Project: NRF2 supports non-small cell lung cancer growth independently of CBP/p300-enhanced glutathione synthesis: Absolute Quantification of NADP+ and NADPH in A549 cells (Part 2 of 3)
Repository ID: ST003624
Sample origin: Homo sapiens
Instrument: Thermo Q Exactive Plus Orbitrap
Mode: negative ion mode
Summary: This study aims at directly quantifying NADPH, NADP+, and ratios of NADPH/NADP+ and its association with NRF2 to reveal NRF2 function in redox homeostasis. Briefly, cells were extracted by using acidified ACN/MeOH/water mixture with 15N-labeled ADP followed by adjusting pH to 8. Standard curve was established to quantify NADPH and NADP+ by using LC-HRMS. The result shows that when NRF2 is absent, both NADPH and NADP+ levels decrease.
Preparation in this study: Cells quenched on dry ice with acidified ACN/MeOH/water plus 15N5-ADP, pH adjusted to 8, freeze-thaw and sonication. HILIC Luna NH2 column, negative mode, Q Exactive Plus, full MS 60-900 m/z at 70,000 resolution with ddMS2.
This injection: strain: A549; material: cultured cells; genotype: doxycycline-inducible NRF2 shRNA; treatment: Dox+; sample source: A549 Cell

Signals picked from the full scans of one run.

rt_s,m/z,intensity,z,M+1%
49,130.059,8.2e4,-,-
49,619.021,6.8e4,-,-
49,166.018,4.3e5,-,-
49,195.039,1.6e5,-,-
49,168.078,1.1e5,-,-
49,493.995,1.0e5,-,-
49,253.021,1.0e5,-,-
49,658.956,7.2e4,-,-
49,415.011,7.0e4,-,-
49,99.007,1.3e6,-,-
49,213.086,1.1e5,-,-
49,501.982,6.8e4,-,-
50,233.155,7.0e4,-,-
50,68.014,5.5e5,-,-
50,60.020,9.9e4,-,-
50,61.989,1.5e6,-,-
50,113.036,7.6e5,-,-
50,305.042,1.2e5,-,-
50,137.036,6.3e4,-,-
51,124.002,9.3e5,-,-
51,164.047,1.8e5,-,-
51,211.009,6.6e4,-,-
51,156.985,2.5e5,-,-
51,383.015,9.2e4,-,-
51,592.927,8.6e4,-,-
51,69.010,8.5e4,-,-
51,207.013,8.5e4,-,-
51,181.023,8.1e4,-,-
51,664.985,7.6e4,-,-
52,99.007,1.3e6,-,-
52,89.025,6.3e5,-,-
52,85.005,4.7e5,-,-
52,172.081,4.3e5,-,-
52,126.997,1.7e5,-,-
52,362.988,9.1e4,-,-
52,286.131,8.8e4,-,-
52,152.003,2.3e5,-,-
52,272.013,1.5e5,-,-
52,201.117,7.9e4,-,-
52,183.014,7.1e4,-,-
